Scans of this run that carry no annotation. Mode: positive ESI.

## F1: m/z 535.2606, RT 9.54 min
Dominant [above 60% of base peak]: [359.2732, 435.2503, 447.2158, 507.2729, 508.2791]
Major [25-60%]: [212.1317, 420.2215, 433.2021, 477.2308, 533.3375]

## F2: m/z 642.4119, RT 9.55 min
Dominant [above 60% of base peak]: [642.4208]
Minor [5-25%]: [137.0056, 153.0036, 391.3040, 392.3097, 622.5319, 624.4937, 639.2795, 640.4123, 640.4492]

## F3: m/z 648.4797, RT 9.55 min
Dominant [above 60% of base peak]: [645.4339, 645.5838]
Major [25-60%]: [94.0739, 137.0134, 184.8899, 234.1383, 236.1507, 280.2015, 378.8991, 646.4338]

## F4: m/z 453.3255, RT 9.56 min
Dominant [above 60% of base peak]: [303.2267]
Major [25-60%]: [304.2285]
Minor [5-25%]: [134.9961, 159.1163, 162.0227, 181.1576, 293.2227, 373.0978, 406.2753, 451.3144]

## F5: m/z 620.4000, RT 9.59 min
Dominant [above 60% of base peak]: [620.4083]
Minor [5-25%]: [166.0863, 180.1117, 263.1265, 459.2285, 502.8761, 617.4301, 617.9340, 618.4268, 618.4645]

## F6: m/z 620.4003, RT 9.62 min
Dominant [above 60% of base peak]: [184.0813, 263.1245, 343.2188, 617.9343, 618.4491, 618.8647]
Major [25-60%]: [157.0477, 339.1123, 607.6828, 617.4139]

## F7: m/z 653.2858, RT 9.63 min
Dominant [above 60% of base peak]: [653.2952]
Minor [5-25%]: [407.2232, 422.2423, 465.2242, 503.2438, 504.2480, 549.2796, 566.2851, 567.2949, 575.2666]

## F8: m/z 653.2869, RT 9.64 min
Dominant [above 60% of base peak]: [653.2945]
Minor [5-25%]: [422.2418, 465.2227, 503.2405, 549.2854, 566.2863, 567.2859]
Trace [below 5%]: [466.2366, 521.2947, 635.2865]

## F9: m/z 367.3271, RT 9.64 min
Dominant [above 60% of base peak]: [367.3317]
Major [25-60%]: [145.1007, 159.1160]
Minor [5-25%]: [131.0926, 133.1000, 157.1002, 213.1601, 256.2124, 285.2540, 359.3020]

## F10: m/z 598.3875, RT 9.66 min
Dominant [above 60% of base peak]: [598.3938]
Minor [5-25%]: [398.3224, 436.3091, 551.2482, 567.4741, 595.3628, 595.4171]
Trace [below 5%]: [123.1102, 261.1616, 385.2745]

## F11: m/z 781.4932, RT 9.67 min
Dominant [above 60% of base peak]: [693.4153, 694.4189, 779.4961]
Major [25-60%]: [227.0531, 283.2776, 301.0821, 373.1141, 469.2776, 541.2969, 602.5406]

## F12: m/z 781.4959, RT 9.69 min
Dominant [above 60% of base peak]: [469.2768, 693.4155]
Major [25-60%]: [443.1845, 474.3868, 541.2972, 602.5417, 763.4903, 778.5626, 779.5096, 779.5579]

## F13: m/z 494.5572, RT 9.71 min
Dominant [above 60% of base peak]: [226.9483, 288.9220]
Major [25-60%]: [242.2789, 270.3205, 323.2379, 362.9264, 453.7980, 462.2920, 491.4351, 492.3371]

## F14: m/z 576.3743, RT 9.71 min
Dominant [above 60% of base peak]: [576.3829]
Major [25-60%]: [573.4481]
Minor [5-25%]: [226.9548, 367.2850, 410.2572, 560.4470, 574.4060, 574.4530]
Trace [below 5%]: [163.1065, 355.1913]

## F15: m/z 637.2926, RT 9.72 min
Dominant [above 60% of base peak]: [637.2982]
Major [25-60%]: [559.2692]
Minor [5-25%]: [549.2808, 550.2894, 560.2750, 587.2647, 619.2897, 634.4719, 635.4032, 635.4640]

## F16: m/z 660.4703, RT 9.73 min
Dominant [above 60% of base peak]: [537.2336, 540.2114, 599.2538, 600.2671, 627.2571, 641.2756]
Major [25-60%]: [601.2750, 609.2493, 620.2989, 660.4750]

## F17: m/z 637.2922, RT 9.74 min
Dominant [above 60% of base peak]: [637.3015]
Minor [5-25%]: [559.2686, 560.2731, 587.2623, 619.2896]
Trace [below 5%]: [476.2188, 485.2310, 549.2787, 588.2691, 620.2897]

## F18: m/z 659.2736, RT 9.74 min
Dominant [above 60% of base peak]: [659.2834]
Minor [5-25%]: [599.2629, 600.2651, 627.2577]
Trace [below 5%]: [526.2043, 537.2236, 619.2993, 628.2697, 641.2664, 656.5292]

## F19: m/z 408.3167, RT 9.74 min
Dominant [above 60% of base peak]: [408.3221]
Minor [5-25%]: [94.0468, 250.1648, 406.2275, 406.3095]
Trace [below 5%]: [220.0899, 312.3419, 339.6845, 391.6502, 406.2556]

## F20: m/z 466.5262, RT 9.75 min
Dominant [above 60% of base peak]: [466.5306]
Minor [5-25%]: [122.1011, 135.0587, 197.9882, 329.2524, 367.3231, 368.2888, 380.4018, 397.2992, 464.1339]

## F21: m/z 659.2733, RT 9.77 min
Dominant [above 60% of base peak]: [659.2809]
Minor [5-25%]: [483.2134, 521.1927, 583.2703, 599.2610, 600.2659, 627.2496, 628.2559, 641.2677, 642.2721]

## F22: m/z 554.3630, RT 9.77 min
Dominant [above 60% of base peak]: [554.3683]
Minor [5-25%]: [91.0519, 169.0152, 180.1674, 231.0927, 371.3767, 480.1905, 543.8660, 552.3928]
Trace [below 5%]: [239.1096]

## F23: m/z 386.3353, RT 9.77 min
Dominant [above 60% of base peak]: [348.3225]
Minor [5-25%]: [76.9958, 105.0668, 183.1127, 252.1571, 349.3257, 367.3324, 368.3418, 375.2802, 384.7003]

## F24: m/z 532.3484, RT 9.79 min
Dominant [above 60% of base peak]: [532.3544]
Minor [5-25%]: [317.1750, 359.7812, 395.2469, 522.9236, 529.3747, 529.4263, 529.8637, 530.3755, 530.4089]

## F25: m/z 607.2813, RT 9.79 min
Dominant [above 60% of base peak]: [607.2855]
Major [25-60%]: [547.2640]
Minor [5-25%]: [442.8102, 461.2259, 505.2609, 533.2559, 578.2445, 604.4022, 605.3818, 605.4296]

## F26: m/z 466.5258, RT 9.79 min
Dominant [above 60% of base peak]: [466.5317]
Major [25-60%]: [367.3169]
Minor [5-25%]: [156.1705, 162.9128, 201.0294, 207.0365, 330.8966, 368.3227, 463.3351, 464.3447]

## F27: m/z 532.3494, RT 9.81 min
Dominant [above 60% of base peak]: [532.3557]
Minor [5-25%]: [530.3815]
Trace [below 5%]: [166.0853, 333.2111, 367.3199, 408.3155, 521.3657, 529.3705, 529.4274, 530.4296]

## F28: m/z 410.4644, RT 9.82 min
Dominant [above 60% of base peak]: [408.3222]
Major [25-60%]: [138.9841, 209.1328, 251.1154, 257.1784, 298.2643, 368.2997, 370.2656, 393.3529, 408.2431]

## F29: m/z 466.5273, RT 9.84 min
Dominant [above 60% of base peak]: [466.5334]
Minor [5-25%]: [134.0934, 158.9742, 216.0835, 329.1655, 358.3039, 397.2441, 406.1912, 445.4330, 447.4179]

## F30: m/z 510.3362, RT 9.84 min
Dominant [above 60% of base peak]: [508.5823]
Minor [5-25%]: [251.1473, 262.8794, 270.3148, 330.2498, 368.3001, 384.2251, 471.7934, 507.2646, 508.3629]

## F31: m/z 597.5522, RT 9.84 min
Dominant [above 60% of base peak]: [597.5599]
Minor [5-25%]: [99.0590, 142.9496, 226.9576, 331.3044, 345.2735, 453.3442, 579.5500, 580.5522, 595.3838]

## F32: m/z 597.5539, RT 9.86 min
Dominant [above 60% of base peak]: [345.2823, 579.5500, 580.5549, 594.3514, 595.4046]
Major [25-60%]: [109.1057, 137.1323, 153.1267, 287.7346, 434.3008]

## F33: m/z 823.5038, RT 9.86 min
Dominant [above 60% of base peak]: [277.1761, 349.1956, 497.3051]
Major [25-60%]: [149.0898, 184.0689, 282.2912, 329.2383, 567.2837, 820.5647, 821.5421]

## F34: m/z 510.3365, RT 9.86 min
Dominant [above 60% of base peak]: [510.3439]
Minor [5-25%]: [188.1000, 333.1684, 362.7184, 382.2541, 450.4297, 499.8863, 507.3636, 507.8748, 508.5809]

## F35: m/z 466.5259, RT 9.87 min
Dominant [above 60% of base peak]: [329.2437]
Major [25-60%]: [92.9960, 144.9893, 187.0097, 191.0160, 236.1436, 261.3041, 400.2846, 464.3359, 464.3917]

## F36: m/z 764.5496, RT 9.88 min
Dominant [above 60% of base peak]: [184.0747, 307.1931, 321.2044, 363.2502, 435.2674, 469.2706, 677.4741, 761.4494, 761.5391]
Major [25-60%]: [749.5884]

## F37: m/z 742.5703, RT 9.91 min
Dominant [above 60% of base peak]: [236.1481, 500.3598, 708.5726, 709.5696, 724.5649]
Major [25-60%]: [237.1472, 276.1477, 446.3478, 447.3421, 498.3813]

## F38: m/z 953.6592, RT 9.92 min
Dominant [above 60% of base peak]: [953.6708]
Minor [5-25%]: [164.1144, 218.1303, 226.9495, 410.4610, 430.9271, 494.5738, 507.3578, 785.3552, 951.5389]

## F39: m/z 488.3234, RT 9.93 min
Dominant [above 60% of base peak]: [210.1103, 351.7004, 355.2704, 486.3436, 486.3980]
Major [25-60%]: [216.9302, 226.9504, 282.0003, 298.1655, 322.1977]

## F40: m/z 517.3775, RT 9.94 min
Dominant [above 60% of base peak]: [169.9980, 219.1728, 224.1332, 441.3291, 514.4131, 515.3684]
Major [25-60%]: [142.9355, 189.9581, 252.8760, 442.3372]

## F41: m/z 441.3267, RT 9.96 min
Dominant [above 60% of base peak]: [438.3198, 439.7811]
Major [25-60%]: [149.1337, 155.1061, 157.1080, 187.1187, 242.2139, 333.2704, 425.3633, 438.2131]

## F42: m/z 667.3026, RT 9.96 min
Dominant [above 60% of base peak]: [549.2874, 566.2904]
Major [25-60%]: [450.2823, 465.2278, 466.2303, 503.2417, 504.2509, 521.2841, 575.2673, 576.2778]

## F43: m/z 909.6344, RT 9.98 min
Dominant [above 60% of base peak]: [317.8718, 430.9189, 563.4629, 634.8954, 700.3845, 702.8658, 906.7407, 907.5969, 907.6437, 907.6879]

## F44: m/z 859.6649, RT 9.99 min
Dominant [above 60% of base peak]: [441.3305]
Minor [5-25%]: [226.9515, 263.1719, 384.3430, 434.4006, 442.3386, 443.3358, 494.5587, 568.4584, 857.5294]

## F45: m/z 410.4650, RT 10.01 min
Dominant [above 60% of base peak]: [410.4703]
Major [25-60%]: [394.4036]
Minor [5-25%]: [93.0745, 158.1907, 186.2326, 195.1223, 225.1650, 312.3170, 391.3362, 392.3362]

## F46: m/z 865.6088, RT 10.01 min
Dominant [above 60% of base peak]: [865.6188]
Minor [5-25%]: [158.9629, 282.1269, 367.1779, 381.1529, 560.8801, 569.3695, 570.3792, 803.5603, 848.5643]

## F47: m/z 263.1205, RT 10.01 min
Dominant [above 60% of base peak]: [261.1323]
Major [25-60%]: [161.1044, 180.9862, 233.1340, 242.8704]

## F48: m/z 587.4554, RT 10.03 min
Dominant [above 60% of base peak]: [587.4611]
Minor [5-25%]: [584.3793, 585.4600]
Trace [below 5%]: [272.1663, 301.1791, 305.2447, 306.2420, 517.3802, 526.9094, 543.3031]

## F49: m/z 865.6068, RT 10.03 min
Dominant [above 60% of base peak]: [865.6171]
Minor [5-25%]: [226.9467, 248.0869, 358.2465, 420.0904, 430.2932, 511.3460, 521.3775, 797.5721, 862.4951]

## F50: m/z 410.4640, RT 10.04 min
Dominant [above 60% of base peak]: [410.4689]
Minor [5-25%]: [199.0364, 242.2840, 269.1798, 309.1587, 330.2562, 391.3299, 397.3536, 407.7281, 408.3337]

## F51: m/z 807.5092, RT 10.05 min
Dominant [above 60% of base peak]: [807.5201]
Minor [5-25%]: [243.0791, 301.0868, 377.2570, 570.3320, 598.3659, 721.4539, 789.5112, 804.4453, 805.5032]

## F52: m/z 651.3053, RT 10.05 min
Dominant [above 60% of base peak]: [651.3130]
Major [25-60%]: [559.2680]
Minor [5-25%]: [226.9529, 504.2402, 515.2542, 549.2811, 587.2687, 633.3025, 634.3003, 649.4653]

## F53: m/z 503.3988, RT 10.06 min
Dominant [above 60% of base peak]: [503.4045]
Minor [5-25%]: [230.0441, 249.1038, 252.8725, 305.0882, 320.8674, 434.1956, 500.7527, 501.3386, 501.3950]

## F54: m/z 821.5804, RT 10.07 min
Dominant [above 60% of base peak]: [821.5924]
Minor [5-25%]: [329.1180, 341.1931, 374.2091, 412.8726, 413.1922, 484.7680, 538.3104, 817.5311, 819.5348]

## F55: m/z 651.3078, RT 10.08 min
Dominant [above 60% of base peak]: [651.3168]
Major [25-60%]: [559.2644]
Minor [5-25%]: [226.9525, 503.2309, 560.2702, 561.2854, 587.2675, 633.3057, 634.3041, 649.4395]

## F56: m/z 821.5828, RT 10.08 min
Dominant [above 60% of base peak]: [821.5948]
Minor [5-25%]: [173.0948, 226.9577, 237.1630, 305.3254, 391.1343, 716.1737, 777.4670, 817.6655, 818.6345]

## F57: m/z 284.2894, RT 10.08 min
Dominant [above 60% of base peak]: [282.2724]
Major [25-60%]: [127.1133, 139.9881, 152.1479, 153.1234, 181.1631, 196.2110, 210.8840, 219.2043, 265.2536]

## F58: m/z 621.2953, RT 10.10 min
Dominant [above 60% of base peak]: [561.2833, 562.2844]
Major [25-60%]: [460.2206, 461.2312, 505.2186, 533.2585, 601.4689, 618.4175, 618.4742, 619.4348]

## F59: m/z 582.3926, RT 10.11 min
Dominant [above 60% of base peak]: [582.3978]
Minor [5-25%]: [161.1325, 243.9441, 254.2897, 263.0994, 273.1962, 469.3596, 562.6363, 579.3381, 580.4224]

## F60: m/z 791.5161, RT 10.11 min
Dominant [above 60% of base peak]: [791.5268]
Major [25-60%]: [184.0711]
Minor [5-25%]: [236.1501, 313.2656, 313.3050, 456.3718, 474.3786, 497.3092, 772.5711, 774.5781]

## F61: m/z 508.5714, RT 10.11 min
Dominant [above 60% of base peak]: [244.1133, 441.3267, 465.3366, 506.4004]
Major [25-60%]: [158.9645, 226.9476, 445.3289, 466.3358, 485.3179, 499.3617]

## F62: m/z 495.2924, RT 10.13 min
Dominant [above 60% of base peak]: [215.1077, 226.9507, 242.2887, 270.3235, 323.1953, 424.2397, 492.4514, 492.5501]
Major [25-60%]: [230.1264, 282.0872]

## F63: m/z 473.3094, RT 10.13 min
Dominant [above 60% of base peak]: [305.1307, 361.1910, 417.2559]
Major [25-60%]: [249.0654, 418.2605]
Minor [5-25%]: [134.1075, 248.0252, 361.2453, 362.1999, 471.3401]

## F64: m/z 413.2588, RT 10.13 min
Dominant [above 60% of base peak]: [410.4680]
Major [25-60%]: [301.1385, 411.4770]
Minor [5-25%]: [165.1286, 171.1157, 194.1673, 302.1405, 359.2582, 380.3923, 395.3681]

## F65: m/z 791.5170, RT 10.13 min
Dominant [above 60% of base peak]: [791.5261]
Minor [5-25%]: [110.9869, 184.0739, 226.9527, 313.2727, 317.2083, 495.2941, 535.2972, 621.3011, 789.5038]

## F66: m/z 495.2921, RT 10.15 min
Dominant [above 60% of base peak]: [226.9497]
Major [25-60%]: [242.2837, 493.3849]

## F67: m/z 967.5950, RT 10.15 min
Dominant [above 60% of base peak]: [495.3006]
Major [25-60%]: [494.5640, 496.3036]
Minor [5-25%]: [495.5663, 497.3062]
Trace [below 5%]: [226.9531, 495.1541, 496.5712, 644.2827, 843.4896]

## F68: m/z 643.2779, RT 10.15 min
Dominant [above 60% of base peak]: [641.4496]
Major [25-60%]: [157.1003, 200.0943, 221.1188, 257.0296, 292.1335, 360.0621, 442.8789, 614.2612, 640.4494]

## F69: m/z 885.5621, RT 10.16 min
Dominant [above 60% of base peak]: [495.2982]
Major [25-60%]: [413.2665, 496.3021]
Minor [5-25%]: [410.4710, 414.2708, 494.5691, 496.3530, 497.3049, 821.5895, 885.5676]

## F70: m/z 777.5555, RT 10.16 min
Dominant [above 60% of base peak]: [137.0996, 144.0824, 226.9482, 235.1308, 307.2215, 313.2848, 381.3555, 567.2531, 774.8817, 775.4762]

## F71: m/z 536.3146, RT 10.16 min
Dominant [above 60% of base peak]: [495.3004]
Major [25-60%]: [496.3000]
Minor [5-25%]: [533.3703]
Trace [below 5%]: [263.2768, 296.3500, 446.2236, 467.3429, 497.3129, 513.3190, 533.3086]

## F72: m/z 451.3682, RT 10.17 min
Dominant [above 60% of base peak]: [413.2661]
Major [25-60%]: [414.2625]
Minor [5-25%]: [200.9988, 228.2294, 259.0234, 329.2593, 338.3319, 341.2267, 381.2656, 449.3953]

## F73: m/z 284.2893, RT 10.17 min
Dominant [above 60% of base peak]: [97.0977, 139.1086]
Major [25-60%]: [160.1407, 204.9887, 219.0427, 229.0463, 238.2368, 261.8944, 281.1448, 282.2815]

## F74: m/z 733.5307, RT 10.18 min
Dominant [above 60% of base peak]: [733.5408]
Minor [5-25%]: [158.9566, 219.2166, 226.9478, 273.1824, 274.2559, 293.2807, 316.2336, 345.3052, 677.4546]

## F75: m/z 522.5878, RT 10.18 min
Dominant [above 60% of base peak]: [320.8552, 366.1983, 451.3741, 520.5807]
Major [25-60%]: [156.9454, 252.8691, 409.3502, 413.2640, 437.2333, 488.3381]

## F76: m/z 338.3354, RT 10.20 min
Dominant [above 60% of base peak]: [338.3400]
Minor [5-25%]: [97.0995, 128.1068, 134.0979, 142.1209, 194.2195, 195.1748, 213.2051, 303.3019, 321.3140]

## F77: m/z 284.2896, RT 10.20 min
Dominant [above 60% of base peak]: [284.2925]
Minor [5-25%]: [95.0860, 148.9727, 156.1459, 178.1667, 207.1715, 243.8885, 265.2498, 266.2037, 267.1983]

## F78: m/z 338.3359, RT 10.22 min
Dominant [above 60% of base peak]: [338.3401]
Minor [5-25%]: [303.3046, 321.3136, 322.3203]
Trace [below 5%]: [111.0790, 128.1063, 142.1232, 198.1898, 226.2208, 304.3067]

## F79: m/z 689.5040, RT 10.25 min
Dominant [above 60% of base peak]: [687.5734]
Major [25-60%]: [106.0769, 215.0987, 309.1314, 467.3811, 491.3383, 620.4423, 686.4418, 686.4990, 687.4598]

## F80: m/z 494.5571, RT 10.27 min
Dominant [above 60% of base peak]: [128.0463, 168.1346, 226.9540, 242.2832, 270.3151, 288.9203]
Major [25-60%]: [226.2507, 292.1335, 474.3176, 492.5556]

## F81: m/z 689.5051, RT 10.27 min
Dominant [above 60% of base peak]: [686.4368, 687.5034]
Major [25-60%]: [155.1034, 357.1898, 470.2690, 536.2866, 588.3124, 620.4974, 686.4827, 687.5722]

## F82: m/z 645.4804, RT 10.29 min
Dominant [above 60% of base peak]: [333.2787, 643.2855]
Major [25-60%]: [158.9583, 218.0754, 442.8829, 642.3607, 642.6215, 642.9225, 643.4536, 643.4631]

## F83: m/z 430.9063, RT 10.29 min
Dominant [above 60% of base peak]: [226.9512]
Minor [5-25%]: [133.0977, 143.0357, 158.9635, 227.9600, 229.0049, 276.8604, 428.4478, 429.2469, 429.3434]

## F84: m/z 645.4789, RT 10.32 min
Dominant [above 60% of base peak]: [643.2902]
Minor [5-25%]: [195.1560, 226.9522, 235.1323, 333.2739, 334.2811, 642.4506, 642.5327, 642.9538, 643.4866]

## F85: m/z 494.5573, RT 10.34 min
Dominant [above 60% of base peak]: [226.9518]
Major [25-60%]: [158.9630, 242.2865, 455.3474, 492.5437]
Minor [5-25%]: [157.1451, 286.1228, 294.9347, 453.7797, 491.2899]

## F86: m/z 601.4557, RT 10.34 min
Dominant [above 60% of base peak]: [601.4636]
Minor [5-25%]: [173.0320, 173.0974, 554.3803, 562.4891, 598.4055]
Trace [below 5%]: [339.2738, 536.6597, 558.9354, 566.8782]

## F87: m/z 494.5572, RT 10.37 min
Dominant [above 60% of base peak]: [494.5644]
Trace [below 5%]: [226.9481, 242.2840, 271.3282, 288.9200, 294.9416, 356.9123, 435.9268, 492.4273, 492.5452]

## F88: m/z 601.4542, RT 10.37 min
Dominant [above 60% of base peak]: [601.4627]
Minor [5-25%]: [175.1298, 259.1681, 276.8557, 298.9073, 362.9229, 392.7451, 411.2970, 599.3684, 599.5381]

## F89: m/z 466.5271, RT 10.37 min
Dominant [above 60% of base peak]: [466.5327]
Minor [5-25%]: [144.0724, 225.0870]
Trace [below 5%]: [207.0425, 422.1738, 423.3115, 427.3012, 440.8401, 449.1703, 464.4431]

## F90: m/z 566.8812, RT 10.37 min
Dominant [above 60% of base peak]: [226.9525]
Major [25-60%]: [158.9628, 362.9254, 415.2420, 431.9124, 545.5107, 565.3379]
Minor [5-25%]: [142.9422, 185.0870, 564.4264]

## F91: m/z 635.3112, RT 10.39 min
Dominant [above 60% of base peak]: [635.3198]
Major [25-60%]: [561.2839]
Minor [5-25%]: [158.9647, 226.9506, 362.9243, 430.9075, 562.2859, 563.2910, 632.4634, 633.4268]

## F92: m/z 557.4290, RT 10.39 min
Dominant [above 60% of base peak]: [557.4365]
Minor [5-25%]: [257.1948, 508.3442, 554.3679, 554.4864, 554.8640, 555.3882, 555.4996, 555.8270, 555.8607]

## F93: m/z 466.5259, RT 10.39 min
Dominant [above 60% of base peak]: [175.9790, 225.0363, 226.9506, 227.9568, 231.0747, 251.2572, 262.9209, 329.2444, 360.3633, 458.3621]

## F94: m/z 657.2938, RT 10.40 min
Dominant [above 60% of base peak]: [252.8705, 539.2328, 655.3832, 655.4393, 655.5012]
Major [25-60%]: [187.0989, 226.9461, 247.1225, 621.3661, 631.4312]

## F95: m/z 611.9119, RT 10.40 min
Dominant [above 60% of base peak]: [226.9782, 362.9219, 457.2486, 569.3764, 576.8676]
Major [25-60%]: [115.1174, 280.1874, 374.8794, 490.3408, 570.3805]

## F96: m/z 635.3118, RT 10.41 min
Dominant [above 60% of base peak]: [635.3208]
Minor [5-25%]: [226.9511, 362.9224, 430.9138, 561.2837, 562.2895, 563.2925]
Trace [below 5%]: [158.9618, 535.2594, 607.3126]

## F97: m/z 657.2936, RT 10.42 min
Dominant [above 60% of base peak]: [657.3029]
Minor [5-25%]: [135.0563, 146.1153, 289.1709, 402.3932, 473.7191, 539.2382, 586.2811, 653.5897, 655.4987]

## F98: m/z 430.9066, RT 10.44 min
Dominant [above 60% of base peak]: [226.9498]
Major [25-60%]: [411.3653]
Minor [5-25%]: [158.9638, 228.9585, 247.2392, 362.9263, 393.3508, 412.3656, 429.3233, 429.3725]

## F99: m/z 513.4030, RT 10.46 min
Dominant [above 60% of base peak]: [243.9411, 489.8003, 511.3853]
Major [25-60%]: [214.1430, 238.0703, 329.2460, 451.3687, 481.3147, 510.3412, 511.8108]

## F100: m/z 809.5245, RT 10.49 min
Dominant [above 60% of base peak]: [497.3115, 721.4548, 722.4474]
Major [25-60%]: [243.0818, 301.0902, 553.2919, 625.4044, 679.3914, 680.4597, 697.4438]

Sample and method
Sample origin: Cyanobacteria
Mass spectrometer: maXis
Preparation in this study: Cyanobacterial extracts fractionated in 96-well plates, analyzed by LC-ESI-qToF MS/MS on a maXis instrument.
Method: LC-ESI-qToF MS/MS, maXis
Title: Cyanobacteria
